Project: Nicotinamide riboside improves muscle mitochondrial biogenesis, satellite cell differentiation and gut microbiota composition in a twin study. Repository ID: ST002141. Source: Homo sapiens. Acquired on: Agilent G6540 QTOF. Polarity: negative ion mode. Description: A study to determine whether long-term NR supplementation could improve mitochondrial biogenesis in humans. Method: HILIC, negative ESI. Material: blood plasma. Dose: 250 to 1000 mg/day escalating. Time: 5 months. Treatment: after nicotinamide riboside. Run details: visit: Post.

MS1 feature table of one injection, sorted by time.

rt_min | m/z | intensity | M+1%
6.92 | 550.997 | 1.1e3 | -
6.92 | 692.999 | 1.0e3 | -
6.93 | 390.998 | 1.5e3 | -
6.93 | 362.992 | 1.2e3 | -
6.93 | 494.997 | 1.0e3 | -
6.93 | 464.996 | 1.0e3 | -
6.93 | 598.998 | 9.9e2 | -
6.94 | 318.988 | 1.6e3 | -
6.94 | 468.997 | 1.2e3 | -
6.95 | 436.994 | 1.1e3 | -
6.95 | 394.989 | 1.1e3 | -
6.95 | 550.993 | 1.1e3 | -
6.95 | 320.999 | 1.0e3 | -
6.96 | 575.002 | 1.1e3 | -
6.96 | 546.991 | 1.0e3 | -
6.97 | 466.993 | 1.2e3 | -
6.98 | 560.996 | 1.2e3 | -
6.99 | 388.994 | 1.1e3 | -
6.99 | 586.992 | 1.0e3 | -
7.01 | 314.991 | 1.4e3 | -
7.01 | 508.995 | 1.0e3 | -
7.01 | 424.989 | 9.9e2 | -
7.02 | 368.984 | 1.3e3 | -
7.02 | 406.993 | 1.2e3 | -
7.02 | 434.995 | 1.1e3 | -
7.02 | 567.000 | 1.1e3 | -
7.02 | 499.000 | 1.0e3 | -
7.02 | 372.998 | 1.0e3 | -
7.03 | 226.988 | 1.2e3 | -
7.03 | 608.999 | 1.1e3 | -
7.03 | 484.994 | 1.0e3 | -
7.03 | 606.996 | 1.0e3 | -
7.04 | 356.997 | 1.4e3 | -
7.04 | 338.995 | 1.2e3 | -
7.04 | 312.994 | 1.1e3 | -
7.05 | 450.995 | 1.2e3 | -
7.05 | 336.991 | 1.1e3 | -
7.05 | 670.996 | 1.0e3 | -
7.06 | 343.997 | 1.1e3 | -
7.06 | 514.999 | 1.1e3 | -
7.08 | 480.993 | 1.2e3 | -
7.08 | 386.991 | 1.1e3 | -
7.08 | 324.991 | 1.1e3 | -
7.08 | 547.000 | 1.0e3 | -
7.08 | 633.004 | 1.0e3 | -
7.09 | 400.994 | 1.3e3 | -
7.10 | 556.996 | 1.0e3 | -
7.12 | 382.997 | 1.2e3 | -
7.12 | 373.001 | 1.1e3 | -
7.12 | 448.990 | 1.0e3 | -
7.12 | 576.996 | 9.9e2 | -
7.13 | 374.989 | 1.5e3 | -
7.13 | 280.984 | 1.2e3 | -
7.13 | 344.983 | 1.2e3 | -
7.13 | 412.987 | 9.9e2 | -
7.14 | 392.989 | 1.2e3 | -
7.14 | 596.999 | 1.1e3 | -
7.14 | 587.001 | 1.1e3 | -
7.14 | 711.006 | 1.1e3 | -
7.14 | 378.992 | 1.1e3 | -
7.15 | 564.997 | 1.1e3 | -
7.15 | 518.998 | 1.0e3 | -
7.16 | 344.989 | 1.2e3 | -
7.16 | 338.990 | 1.2e3 | -
7.18 | 516.999 | 1.3e3 | -
7.18 | 685.004 | 1.2e3 | -
7.18 | 420.998 | 1.2e3 | -
7.18 | 687.002 | 1.0e3 | -
7.18 | 658.999 | 1.0e3 | -
7.18 | 592.998 | 1.0e3 | -
7.19 | 340.995 | 1.1e3 | -
7.19 | 560.996 | 1.0e3 | -
7.19 | 353.000 | 1.0e3 | -
7.19 | 278.987 | 1.0e3 | -
7.20 | 454.993 | 1.2e3 | -
7.20 | 354.990 | 1.1e3 | -
7.20 | 426.991 | 1.1e3 | -
7.20 | 631.001 | 1.1e3 | -
7.20 | 448.997 | 1.0e3 | -
7.20 | 541.000 | 1.0e3 | -
7.21 | 466.997 | 1.3e3 | -
7.22 | 488.994 | 1.1e3 | -
7.23 | 452.996 | 1.1e3 | -
7.23 | 568.997 | 1.1e3 | -
7.24 | 324.993 | 1.4e3 | -
7.24 | 406.997 | 1.3e3 | -
7.24 | 605.001 | 1.2e3 | -
7.24 | 464.999 | 1.1e3 | -
7.24 | 334.995 | 1.0e3 | -
7.24 | 341.000 | 1.0e3 | -
7.24 | 370.996 | 1.0e3 | -
7.24 | 618.999 | 9.9e2 | -
7.25 | 416.997 | 1.3e3 | -
7.25 | 476.996 | 1.0e3 | -
7.25 | 450.995 | 1.0e3 | -
7.25 | 713.006 | 9.8e2 | -
7.26 | 582.997 | 1.1e3 | -
7.26 | 549.001 | 1.1e3 | -
7.26 | 430.995 | 1.0e3 | -
7.27 | 358.995 | 1.6e3 | -
7.27 | 580.997 | 1.2e3 | -
7.27 | 432.997 | 1.2e3 | -
7.27 | 372.999 | 1.1e3 | -
7.27 | 619.001 | 1.1e3 | -
7.27 | 532.992 | 1.0e3 | -
7.27 | 631.000 | 1.0e3 | -
7.28 | 574.997 | 1.2e3 | -
7.28 | 500.993 | 1.2e3 | -
7.28 | 402.995 | 1.1e3 | -
7.28 | 438.992 | 1.0e3 | -
7.28 | 296.996 | 1.0e3 | -
7.28 | 616.998 | 9.9e2 | -
7.29 | 695.000 | 1.1e3 | -
7.29 | 472.993 | 1.1e3 | -
7.29 | 490.997 | 1.0e3 | -
7.30 | 318.985 | 1.2e3 | -
7.30 | 614.999 | 1.2e3 | -
7.31 | 368.992 | 1.3e3 | -
7.31 | 396.994 | 1.1e3 | -
7.31 | 599.000 | 1.1e3 | -
7.32 | 256.988 | 1.0e3 | -
7.32 | 552.989 | 9.9e2 | -
7.32 | 633.002 | 9.8e2 | -
7.33 | 356.994 | 1.4e3 | -
7.33 | 440.996 | 1.3e3 | -
7.33 | 434.999 | 1.2e3 | -
7.33 | 528.997 | 1.1e3 | -
7.33 | 548.991 | 1.0e3 | -
7.34 | 388.994 | 1.2e3 | -
7.34 | 384.995 | 1.0e3 | -
7.35 | 350.992 | 1.5e3 | -
7.35 | 715.000 | 1.1e3 | -
7.35 | 578.998 | 1.0e3 | -
7.35 | 665.005 | 1.0e3 | -
7.36 | 458.993 | 1.1e3 | -
7.37 | 468.994 | 1.2e3 | -
7.37 | 522.998 | 1.2e3 | -
7.37 | 446.993 | 1.1e3 | -
7.37 | 568.997 | 1.1e3 | -
7.39 | 374.989 | 1.6e3 | -
7.39 | 865.007 | 9.9e2 | -
7.40 | 456.992 | 1.1e3 | -
7.40 | 296.993 | 1.0e3 | -
7.41 | 572.992 | 1.1e3 | -
7.41 | 561.001 | 1.1e3 | -
7.42 | 520.996 | 1.2e3 | -
7.42 | 192.991 | 1.1e3 | -
7.42 | 584.995 | 1.0e3 | -
7.42 | 360.991 | 9.9e2 | -
7.43 | 472.994 | 1.2e3 | -
7.43 | 341.000 | 1.1e3 | -
7.44 | 294.986 | 1.3e3 | -
7.44 | 422.995 | 1.3e3 | -
7.44 | 370.996 | 1.2e3 | -
7.44 | 306.996 | 1.1e3 | -
7.45 | 544.996 | 1.1e3 | -
7.46 | 390.998 | 1.4e3 | -
7.46 | 226.993 | 1.3e3 | -
7.46 | 352.993 | 1.2e3 | -
7.46 | 438.999 | 1.1e3 | -
7.46 | 448.994 | 9.9e2 | -
7.47 | 450.997 | 1.1e3 | -
7.47 | 336.989 | 1.1e3 | -
7.47 | 604.999 | 1.0e3 | -
7.47 | 274.988 | 1.0e3 | -
7.47 | 386.994 | 9.9e2 | -
7.48 | 432.992 | 1.0e3 | -
7.48 | 298.996 | 1.0e3 | -
7.50 | 268.988 | 1.3e3 | -
7.50 | 455.001 | 1.1e3 | -
7.50 | 302.989 | 1.0e3 | -
7.51 | 498.999 | 1.1e3 | -
7.51 | 354.994 | 1.0e3 | -
7.52 | 486.999 | 1.3e3 | -
7.52 | 458.986 | 1.1e3 | -
7.53 | 134.865 | 1.3e3 | -
7.53 | 534.994 | 9.9e2 | -
7.54 | 384.990 | 1.1e3 | -
7.56 | 300.993 | 1.1e3 | -
7.56 | 338.995 | 1.0e3 | -
7.56 | 212.994 | 1.0e3 | -
7.59 | 408.993 | 1.3e3 | -
7.59 | 636.998 | 1.1e3 | -
7.60 | 488.994 | 1.0e3 | -
7.64 | 440.996 | 1.3e3 | -
7.64 | 452.995 | 1.1e3 | -
7.65 | 368.989 | 1.3e3 | -
7.65 | 350.992 | 1.2e3 | -
7.65 | 340.997 | 1.1e3 | -
7.65 | 412.995 | 1.0e3 | -
7.66 | 314.991 | 1.3e3 | -
7.66 | 348.993 | 1.1e3 | -
7.66 | 426.988 | 1.1e3 | -
7.66 | 532.998 | 9.9e2 | -
7.67 | 406.995 | 1.3e3 | -
7.67 | 386.996 | 1.1e3 | -
7.67 | 320.998 | 1.1e3 | -
7.67 | 524.995 | 1.0e3 | -
7.67 | 514.995 | 9.8e2 | -
7.68 | 550.999 | 1.1e3 | -
7.69 | 444.992 | 1.1e3 | -
7.69 | 464.994 | 1.1e3 | -
7.70 | 370.996 | 1.0e3 | -
7.70 | 498.994 | 1.0e3 | -
7.71 | 324.991 | 1.4e3 | -
7.71 | 587.001 | 1.2e3 | -
7.71 | 423.000 | 1.1e3 | -
7.71 | 517.001 | 1.0e3 | -
7.72 | 422.994 | 1.2e3 | -
7.72 | 490.998 | 1.1e3 | -
7.73 | 264.990 | 1.5e3 | -
7.73 | 482.994 | 1.1e3 | -
7.73 | 502.995 | 1.1e3 | -
7.74 | 434.994 | 1.2e3 | -
7.74 | 619.002 | 9.9e2 | -
7.75 | 344.988 | 1.2e3 | -
7.75 | 390.993 | 1.1e3 | -
7.75 | 250.996 | 1.1e3 | -
7.75 | 386.992 | 1.0e3 | -
7.75 | 496.996 | 9.9e2 | -
7.76 | 534.993 | 1.2e3 | -
7.77 | 416.998 | 1.3e3 | -
7.77 | 390.999 | 1.1e3 | -
7.77 | 450.997 | 1.0e3 | -
7.78 | 376.989 | 1.6e3 | -
7.78 | 226.992 | 1.4e3 | -
7.78 | 418.995 | 1.1e3 | -
7.79 | 510.993 | 1.1e3 | -
7.79 | 400.992 | 1.0e3 | -
7.79 | 474.994 | 1.0e3 | -
7.80 | 402.993 | 1.0e3 | -
7.81 | 472.998 | 1.2e3 | -
7.81 | 536.998 | 1.0e3 | -
7.81 | 617.001 | 9.8e2 | -
7.82 | 622.997 | 1.3e3 | -
7.82 | 294.987 | 1.3e3 | -
7.82 | 470.994 | 1.2e3 | -
7.82 | 497.000 | 1.1e3 | -
7.82 | 698.998 | 1.0e3 | -
7.83 | 480.996 | 1.1e3 | -
7.83 | 589.000 | 1.0e3 | -
7.84 | 382.996 | 1.2e3 | -
7.84 | 566.993 | 1.1e3 | -
7.84 | 396.998 | 1.1e3 | -
7.84 | 508.992 | 1.1e3 | -
7.85 | 394.989 | 1.3e3 | -
7.85 | 404.996 | 1.1e3 | -
7.85 | 564.993 | 1.1e3 | -
7.86 | 432.996 | 1.3e3 | -
7.86 | 332.994 | 1.2e3 | -
7.86 | 256.988 | 1.2e3 | -
7.87 | 420.994 | 1.0e3 | -
7.87 | 346.996 | 1.0e3 | -
7.88 | 388.994 | 1.2e3 | -
7.88 | 454.996 | 1.1e3 | -
7.88 | 342.986 | 1.1e3 | -
7.88 | 580.992 | 1.1e3 | -
7.88 | 554.995 | 1.0e3 | -
7.88 | 340.999 | 1.0e3 | -
7.89 | 528.996 | 1.1e3 | -
7.89 | 468.993 | 1.1e3 | -
7.89 | 568.997 | 1.1e3 | -
7.89 | 334.993 | 1.0e3 | -
7.89 | 404.990 | 9.9e2 | -
7.89 | 306.998 | 9.9e2 | -
7.90 | 338.995 | 1.4e3 | -
7.90 | 532.998 | 1.2e3 | -
7.90 | 438.993 | 1.1e3 | -
7.90 | 192.990 | 1.0e3 | -
7.91 | 392.991 | 1.1e3 | -
7.92 | 400.991 | 1.2e3 | -
7.92 | 770.997 | 1.0e3 | -
7.93 | 560.992 | 1.2e3 | -
7.93 | 378.990 | 1.0e3 | -
7.94 | 516.991 | 1.1e3 | -
7.94 | 715.006 | 1.1e3 | -
7.94 | 448.998 | 1.1e3 | -
7.94 | 484.991 | 1.1e3 | -
7.94 | 793.002 | 9.9e2 | -
7.95 | 380.995 | 1.1e3 | -
7.95 | 292.990 | 1.1e3 | -
7.95 | 344.994 | 1.0e3 | -
7.95 | 785.002 | 1.0e3 | -
7.96 | 358.995 | 1.5e3 | -
7.96 | 226.992 | 1.1e3 | -
7.96 | 278.992 | 1.1e3 | -
7.97 | 318.986 | 1.5e3 | -
7.97 | 500.998 | 1.3e3 | -
7.97 | 350.996 | 1.1e3 | -
7.97 | 384.991 | 1.1e3 | -
7.97 | 530.995 | 1.1e3 | -
7.97 | 368.990 | 9.9e2 | -
7.98 | 616.998 | 1.1e3 | -
7.98 | 498.998 | 1.1e3 | -
7.98 | 396.993 | 1.1e3 | -
7.98 | 372.997 | 1.0e3 | -
7.99 | 350.991 | 1.3e3 | -
7.99 | 542.992 | 1.2e3 | -
7.99 | 424.992 | 1.1e3 | -
7.99 | 256.986 | 1.1e3 | -
7.99 | 300.993 | 1.1e3 | -
7.99 | 466.991 | 1.1e3 | -
7.99 | 332.999 | 1.0e3 | -
7.99 | 615.003 | 1.0e3 | -
8.00 | 446.994 | 1.1e3 | -
8.00 | 490.993 | 1.1e3 | -
8.00 | 434.995 | 1.1e3 | -
8.00 | 518.987 | 1.0e3 | -
8.00 | 436.997 | 9.9e2 | -
8.01 | 500.990 | 1.2e3 | -
8.01 | 428.994 | 1.1e3 | -
8.01 | 537.002 | 9.8e2 | -
8.02 | 274.992 | 1.2e3 | -
8.02 | 400.995 | 1.2e3 | -
8.02 | 336.989 | 1.1e3 | -
8.02 | 474.992 | 1.0e3 | -
8.03 | 390.994 | 1.2e3 | -
8.03 | 320.999 | 1.1e3 | -
8.03 | 322.998 | 1.0e3 | -
8.04 | 268.987 | 1.3e3 | -
8.04 | 470.996 | 1.1e3 | -
8.05 | 226.995 | 1.4e3 | -
8.05 | 378.993 | 1.1e3 | -
8.06 | 518.998 | 1.0e3 | -
8.06 | 296.997 | 1.0e3 | -
8.06 | 654.997 | 1.0e3 | -
8.06 | 332.993 | 1.0e3 | -
8.09 | 218.989 | 1.4e3 | -
8.11 | 566.995 | 1.0e3 | -
8.12 | 538.831 | 1.0e3 | -
8.15 | 162.839 | 1.4e3 | -
8.15 | 132.868 | 1.1e3 | -
8.15 | 553.001 | 1.0e3 | -
8.16 | 458.991 | 1.1e3 | -
8.17 | 372.901 | 1.0e3 | -
8.20 | 306.996 | 1.1e3 | -
8.20 | 515.000 | 1.1e3 | -
8.20 | 496.998 | 1.0e3 | -
8.21 | 160.842 | 1.4e3 | -
8.21 | 280.992 | 1.0e3 | -
8.22 | 540.996 | 1.1e3 | -
8.22 | 700.998 | 1.0e3 | -
8.22 | 344.982 | 1.0e3 | -
8.24 | 438.998 | 1.0e3 | -
8.25 | 394.996 | 1.1e3 | -
8.25 | 390.998 | 1.1e3 | -
8.25 | 466.994 | 9.8e2 | -
8.27 | 490.993 | 1.2e3 | -
8.28 | 228.991 | 1.2e3 | -
8.29 | 482.997 | 1.1e3 | -
8.29 | 564.998 | 1.1e3 | -
8.29 | 368.990 | 1.1e3 | -
8.30 | 468.996 | 1.0e3 | -
8.32 | 440.995 | 1.1e3 | -
8.33 | 338.993 | 1.3e3 | -
8.33 | 482.993 | 1.2e3 | -
8.33 | 372.996 | 1.1e3 | -
8.33 | 486.994 | 1.1e3 | -
8.33 | 336.992 | 1.0e3 | -
8.34 | 484.994 | 1.1e3 | -
8.36 | 314.990 | 1.2e3 | -
8.36 | 552.996 | 1.0e3 | -
8.36 | 532.996 | 1.0e3 | -
8.37 | 472.997 | 1.2e3 | -
8.38 | 350.994 | 1.2e3 | -
8.38 | 682.996 | 1.0e3 | -
8.39 | 391.000 | 1.2e3 | -
8.40 | 392.990 | 1.0e3 | -
8.40 | 534.993 | 9.9e2 | -
8.40 | 568.997 | 9.8e2 | -
8.43 | 400.994 | 1.2e3 | -
8.43 | 226.991 | 1.0e3 | -
8.44 | 382.996 | 1.1e3 | -
8.44 | 651.000 | 1.0e3 | -
8.45 | 406.995 | 1.1e3 | -
8.46 | 218.990 | 1.3e3 | -
8.46 | 470.993 | 1.2e3 | -
8.47 | 330.995 | 1.0e3 | -
8.48 | 338.994 | 1.1e3 | -
8.48 | 399.000 | 1.0e3 | -
8.48 | 390.994 | 1.0e3 | -
8.49 | 458.992 | 1.5e3 | -
8.49 | 350.993 | 1.1e3 | -
8.49 | 480.997 | 9.9e2 | -
8.50 | 549.001 | 1.2e3 | -
8.52 | 342.989 | 1.2e3 | -
8.52 | 456.993 | 1.1e3 | -
8.52 | 512.995 | 1.1e3 | -
8.53 | 230.987 | 1.2e3 | -
8.53 | 296.995 | 1.1e3 | -
8.53 | 376.992 | 1.1e3 | -
8.55 | 396.996 | 1.0e3 | -
8.56 | 584.995 | 1.0e3 | -
8.56 | 226.988 | 9.9e2 | -
8.57 | 422.999 | 1.3e3 | -
8.58 | 244.987 | 1.5e3 | -
8.58 | 466.995 | 1.2e3 | -
8.58 | 504.999 | 1.1e3 | -
8.59 | 490.994 | 1.2e3 | -
8.59 | 450.993 | 1.1e3 | -
